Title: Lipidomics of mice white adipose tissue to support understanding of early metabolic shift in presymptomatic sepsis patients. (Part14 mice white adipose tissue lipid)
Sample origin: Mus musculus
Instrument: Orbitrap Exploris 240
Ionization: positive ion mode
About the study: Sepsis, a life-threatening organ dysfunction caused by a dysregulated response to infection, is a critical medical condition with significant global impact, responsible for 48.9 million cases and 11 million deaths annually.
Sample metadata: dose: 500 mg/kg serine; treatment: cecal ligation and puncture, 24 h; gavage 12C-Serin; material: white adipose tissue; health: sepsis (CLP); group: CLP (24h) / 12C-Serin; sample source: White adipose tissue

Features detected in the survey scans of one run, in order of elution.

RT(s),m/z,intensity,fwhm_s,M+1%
957,726.643,3.5e5,4,-
957,976.833,1.3e6,5,78
957,925.727,1.2e6,4,-
957,962.817,7.8e5,3,66
957,941.700,7.3e5,4,60
957,1002.849,6.2e5,4,97
957,989.846,5.8e5,3,77
957,438.379,3.5e5,11,-
957,863.788,3.3e5,3,-
957,974.818,3.1e5,3,-
957,512.416,3.1e5,9,-
957,242.121,2.9e5,11,-
958,742.675,2.2e6,10,56
958,889.805,9.9e5,5,28
958,964.832,9.1e5,5,-
958,634.541,7.9e5,3,-
958,951.742,7.7e5,3,-
958,967.715,4.9e5,4,-
958,445.120,3.1e5,11,-
958,371.240,2.7e5,11,-
958,459.361,1.8e5,9,-
959,979.851,1.3e6,4,-
959,837.694,1.0e6,4,64
959,681.485,2.1e5,9,-
959,853.668,5.4e5,5,43
959,660.489,1.7e5,6,-
960,721.553,8.7e5,8,40
960,226.952,2.7e5,9,-
961,915.820,1.6e6,6,-
961,879.684,1.4e6,5,58
961,1026.293,7.8e5,4,188
962,889.726,1.8e6,4,68
962,941.836,1.3e6,5,-
962,905.698,1.1e6,4,60
964,1351.373,4.1e5,3,81
964,969.730,3.3e5,5,88
964,990.848,2.5e5,3,68
964,1350.373,2.3e5,3,-
964,789.637,1.8e5,3,-
964,869.145,1.8e5,5,-
964,1408.434,1.8e5,3,-
965,948.802,1.7e6,4,-
965,943.715,1.5e6,4,69
965,964.834,1.3e6,4,72
965,768.708,1.3e6,6,46
965,950.815,1.3e6,5,64
965,815.652,9.8e5,4,62
965,824.768,7.6e5,5,64
965,953.759,4.8e5,4,-
965,810.755,3.5e5,3,-
965,836.770,1.4e6,3,62
965,1004.864,4.7e5,4,69
965,528.411,2.3e5,9,-
966,910.786,6.3e5,5,65
967,861.769,6.3e5,4,-
967,361.366,3.3e5,11,-
967,496.421,2.5e5,10,-
969,1063.802,1.3e6,3,165
970,945.722,1.3e6,10,81
971,913.797,2.3e6,4,-
971,912.799,1.3e6,5,-
971,575.504,1.0e6,5,-
971,962.702,8.6e5,5,-
971,218.196,8.5e5,5,-
971,601.519,6.3e5,3,-
971,968.865,2.1e6,4,67
971,873.861,1.5e6,4,-
971,896.708,8.4e5,7,-
971,855.745,8.4e5,4,-
971,224.699,7.8e5,3,-
971,227.448,5.4e5,8,-
972,982.880,2.1e6,5,80
972,971.730,9.1e5,3,-
972,782.722,8.8e5,5,-
973,949.806,1.2e6,6,60
974,978.849,1.0e6,3,62
974,901.728,6.2e5,3,-
974,964.831,4.8e5,3,-
974,917.701,3.9e5,3,-
974,702.213,3.6e5,3,-
974,722.528,3.1e5,11,-
975,980.863,2.3e6,5,66
975,929.757,2.0e6,4,58
975,952.833,1.4e6,4,69
975,808.739,1.3e6,5,54
975,966.848,1.0e6,4,72
975,927.742,7.2e5,3,-
975,864.800,6.5e5,5,63
975,943.716,4.9e5,3,63
975,813.695,4.3e5,4,65
975,953.759,3.1e5,3,-
975,969.732,1.9e5,3,-
975,946.735,7.8e5,3,-
975,838.785,4.1e5,5,55
975,304.300,2.6e5,9,-
975,774.690,2.2e5,11,-
975,470.369,1.9e5,9,-
976,288.922,4.5e5,11,-
976,1100.312,4.0e5,3,215
977,876.801,9.0e5,5,66
977,721.580,3.4e5,9,-
977,226.952,2.9e5,9,-
977,937.791,2.3e5,3,-
977,890.816,2.3e6,5,63
977,839.710,1.7e6,5,59
977,855.684,8.7e5,5,58
977,705.583,3.1e5,10,48
977,629.196,1.7e5,9,-
978,881.700,1.9e6,5,61
979,943.852,1.8e6,6,-
979,907.715,1.3e6,6,61
979,951.820,4.6e5,7,-
979,1006.879,3.1e5,5,68
979,955.773,2.6e5,5,71
980,371.241,2.6e5,9,-
981,912.801,1.2e6,5,72
981,917.758,5.4e5,4,57
981,969.866,4.4e5,4,39
981,933.730,2.7e5,4,-
981,932.764,1.7e5,7,-
982,636.556,1.4e6,3,-
982,634.541,4.8e5,3,-
982,615.493,3.1e5,3,-
982,528.411,2.3e5,9,-
983,1137.821,8.5e5,4,124
983,1137.322,2.7e5,3,-
983,463.131,2.5e5,10,-
983,331.248,1.8e5,10,-
983,884.855,1.3e6,4,-
983,856.819,8.6e5,4,-
983,870.834,8.3e5,4,-
983,833.748,7.9e5,3,-
983,801.693,5.6e5,3,-
983,899.874,5.2e5,3,74
983,913.892,4.3e5,3,74
983,1006.717,3.0e5,3,-
983,658.510,2.4e5,2,-
983,758.667,2.3e5,7,-
983,704.517,2.1e5,3,-
983,709.515,1.9e5,3,-
984,843.684,1.9e6,3,64
984,855.813,8.2e5,3,-
984,297.083,3.4e5,12,-
984,424.363,3.3e5,6,-
984,838.786,5.7e5,3,-
985,889.800,1.1e6,5,-
985,680.480,5.7e5,12,-
986,700.596,7.9e5,8,-
986,937.700,6.5e5,6,-
986,577.518,5.3e5,3,-
986,947.729,1.3e6,4,60
986,575.504,1.1e6,4,-
986,964.717,9.0e5,6,-
986,227.449,8.9e5,5,-
986,218.699,7.5e5,3,-
986,218.694,5.3e5,4,-
986,218.950,4.6e5,3,-
986,212.195,4.3e5,3,-
987,601.519,1.3e6,3,-
987,225.203,6.2e5,3,-
988,882.751,9.1e5,6,-
988,941.828,7.3e5,5,-
988,970.878,1.2e6,5,65
989,968.865,1.2e6,4,74
989,1175.330,1.2e6,3,91
989,810.755,9.0e5,9,-
990,931.774,1.4e6,4,73
990,954.848,8.7e5,4,58
990,947.746,8.3e5,3,-
990,512.416,2.8e5,272,-
990,452.395,2.1e5,270,-
990,949.751,2.8e5,3,-
990,952.832,2.4e5,9,-
990,572.437,1.9e5,11,-
993,836.770,1.7e6,4,57
993,841.726,8.5e5,5,64
993,893.836,6.5e5,4,33
993,811.759,4.4e5,8,36
993,815.710,4.1e5,7,58
993,857.699,4.0e5,4,58
993,865.801,2.7e5,5,-
993,705.583,2.4e5,95,49
993,722.582,1.7e5,10,-
994,867.741,1.5e6,5,62
994,919.852,1.1e6,5,34
994,883.715,7.4e5,5,58
994,866.817,5.8e5,8,53
994,636.556,5.4e5,3,36
994,634.540,3.2e5,3,-
994,610.541,3.0e5,3,-
994,641.512,2.7e5,4,-
994,615.491,2.1e5,7,-
995,893.757,1.4e6,6,61
995,909.731,7.3e5,6,63
995,946.872,3.8e5,6,-
995,1211.339,1.7e5,3,223
996,914.817,1.0e6,5,65
996,970.880,5.2e5,5,85
996,919.773,4.8e5,5,60
996,935.746,2.7e5,5,77
1000,1248.849,3.5e5,3,153
1001,297.082,3.5e5,49,-
1002,829.724,6.7e5,7,79
1002,891.814,5.0e5,5,-
1002,940.718,3.7e5,4,-
1002,758.222,3.5e5,5,-
1002,752.559,2.7e5,7,-
1002,975.760,2.6e5,5,82
1002,227.450,2.5e5,4,-
1002,597.224,2.0e5,8,-
1002,893.544,2.0e5,6,-
1002,866.818,7.8e5,5,43
1002,917.830,5.9e5,6,-
1002,438.379,4.6e5,19,-
1002,577.519,4.2e5,3,-
1002,966.734,4.0e5,5,49
1002,636.556,4.0e5,5,-
1002,764.574,3.4e5,7,-
1002,528.411,3.3e5,6,-
1002,459.362,3.2e5,7,-
1002,872.769,3.0e5,5,-
1002,496.421,2.9e5,14,-
1002,845.700,2.9e5,7,57
1002,470.368,2.8e5,18,-
1002,716.437,2.7e5,11,-
1002,558.422,2.6e5,9,-
1002,760.463,2.3e5,272,-
1002,332.331,2.3e5,7,-
1002,750.558,2.0e5,8,-
1002,956.209,2.0e5,6,-
1002,672.410,2.0e5,9,-
1002,419.316,1.9e5,7,-
1002,759.901,1.8e5,7,-
1002,739.885,1.8e5,8,-
1002,898.784,1.8e5,5,-
1002,798.596,1.8e5,7,-
1002,382.316,1.7e5,7,-
1002,868.640,1.7e5,8,-
1003,203.086,5.8e5,5,-
1003,992.743,3.4e5,5,-
1003,774.691,3.4e5,37,-
1003,554.176,3.1e5,7,-
1003,548.504,2.9e5,7,-
1003,440.358,2.5e5,27,-
1003,670.242,2.5e5,7,-
1003,684.203,2.3e5,9,-
1003,540.447,2.1e5,272,-
1004,984.895,2.2e6,4,71
1004,970.880,1.0e6,4,72
1004,949.757,7.8e5,5,67
1004,722.528,3.1e5,268,-
1004,629.196,2.4e5,3,-
1004,724.043,2.4e5,3,-
1004,616.463,2.3e5,17,-
1004,759.227,2.0e5,7,-
1004,933.790,1.2e6,5,77
1004,954.845,3.6e5,3,67
1004,468.390,3.3e5,199,-
1004,943.844,3.1e5,7,-
1004,781.582,2.1e5,6,83
1004,394.353,1.7e5,19,-
1006,1285.860,2.7e5,3,189
1010,895.772,3.8e5,5,61
1010,869.757,2.8e5,5,60
1010,843.742,2.4e5,7,59
1010,921.788,2.1e5,5,60
1010,911.746,1.7e5,4,74
1011,890.817,8.7e5,5,63
1011,946.880,7.3e5,4,65
1011,864.801,6.1e5,5,57
1011,921.868,3.6e5,4,39
1011,1322.868,1.7e5,3,217
1012,838.786,5.4e5,8,58
1012,972.895,3.2e5,5,84
1012,916.831,5.6e5,6,63
1012,288.922,5.0e5,114,-
1013,1332.317,1.3e6,3,-
1013,680.634,9.0e5,5,52
1013,1026.996,6.5e5,3,83
1013,1316.295,5.7e5,3,101
1013,756.690,5.6e5,7,-
1013,696.608,3.3e5,5,51
1013,681.484,2.5e5,30,-
1013,674.672,2.2e5,3,-
1014,1354.251,7.6e5,5,96
1014,1337.260,4.7e5,5,-
1014,731.741,1.8e5,4,50
1014,220.935,1.8e5,39,-
1014,703.709,1.8e5,4,46
1017,986.911,5.3e5,5,69
1018,930.848,1.0e6,5,63
1018,935.804,4.2e5,5,65
1018,878.817,2.1e6,4,63
1018,960.895,1.7e6,5,65
1018,934.879,1.5e6,4,60
1018,909.788,1.2e6,5,64
1018,883.773,1.0e6,4,65
1018,925.762,6.6e5,4,64
1018,946.880,5.3e5,5,64
1018,899.746,5.3e5,4,49
1018,920.865,4.5e5,4,61
1018,951.778,2.1e5,5,77
1019,852.802,9.9e5,5,59
1019,908.864,7.1e5,5,58
1019,857.757,5.0e5,4,55
1019,873.730,2.5e5,4,50
1028,641.511,1.7e5,3,-
1034,906.848,2.0e5,5,64
1034,880.833,6.5e5,4,61
1034,936.895,4.0e5,4,69
1034,885.789,3.5e5,4,55
1048,908.864,3.9e5,4,58
1048,964.927,2.8e5,5,68
1048,913.820,1.8e5,5,80
1062,936.895,1.8e5,7,69
1074,636.556,9.8e5,3,-
1074,634.541,7.3e5,3,-
1074,641.512,5.5e5,3,-
1074,610.541,5.1e5,3,-
1074,615.493,4.0e5,3,-
1088,634.541,5.6e5,4,-
1088,636.556,4.0e5,3,40
1088,610.541,2.5e5,3,-
1088,641.512,2.4e5,3,-
1088,615.493,2.1e5,3,-
1097,473.377,2.2e5,201,-
1109,636.556,6.7e5,3,40
1109,634.541,4.9e5,4,-
1109,610.541,3.9e5,5,-
1109,615.494,3.2e5,3,-
1127,371.240,3.9e5,245,-
1134,636.556,3.5e5,3,-
1134,634.541,2.4e5,4,-
1134,610.541,1.8e5,5,-
1156,636.556,2.3e5,3,-
1176,636.556,2.5e5,3,-
1183,641.512,1.8e5,8,-
1217,636.556,3.2e5,3,-
1217,610.540,2.3e5,4,-
1232,634.541,1.7e5,4,-
1235,685.436,2.2e5,246,-
1240,243.942,2.1e5,195,-
1250,722.582,1.9e5,256,-
1255,228.105,7.9e5,179,-
1256,721.579,3.9e5,257,-
1259,216.923,3.4e5,122,-
1260,360.363,2.0e6,13,26
1260,304.300,4.0e5,10,29
1260,610.541,1.9e6,3,-
1260,641.512,1.8e6,3,43
1260,639.496,1.3e6,3,41
1260,615.496,1.2e6,3,44
1260,657.486,8.9e5,3,-
1260,295.957,6.9e5,37,6
1260,655.470,6.5e5,3,-
1260,900.801,5.4e5,2,58
1260,631.470,4.9e5,2,40
1260,613.481,4.8e5,3,60
1260,617.511,4.5e5,3,-
1260,612.555,4.5e5,3,-
1260,873.774,3.9e5,3,-
1260,368.425,3.6e5,6,22
1260,893.700,3.4e5,3,-
1260,217.105,3.3e5,49,11
1260,899.789,3.0e5,3,-
1260,310.009,2.5e5,28,-
1260,905.754,2.1e5,3,-
1260,629.457,1.9e5,3,-
1260,284.331,1.8e5,5,-
1261,272.944,6.2e5,7,15
1261,242.925,2.7e5,7,-
1261,279.179,2.0e5,5,-
1261,476.907,2.0e5,6,15
1261,346.009,1.9e5,9,-
1261,544.894,1.9e5,6,-
1261,680.869,1.8e5,5,-
1262,226.951,1.4e6,8,3
1262,497.480,6.8e5,3,67
1262,430.914,5.8e5,7,-
1262,395.411,4.8e5,4,28
1262,331.989,3.7e5,3,68
1262,566.889,3.1e5,5,-
1262,408.919,3.0e5,7,21
1262,498.901,2.9e5,7,-
1262,634.876,2.5e5,5,-
1262,304.895,2.0e5,12,-
1262,702.864,1.8e5,5,-
1262,362.926,3.9e5,7,-
1263,288.922,8.0e5,12,-
1263,424.897,3.2e5,8,-
1263,492.884,2.2e5,7,-
1263,220.935,2.1e5,16,-
1263,560.871,1.9e5,6,-
1263,628.859,1.7e5,6,-
1272,636.556,5.2e5,3,-
1272,634.541,3.0e5,5,-
1272,610.541,2.7e5,5,-
1272,736.543,2.3e5,4,-
1272,513.843,1.8e5,4,-
1282,634.541,2.6e5,3,-
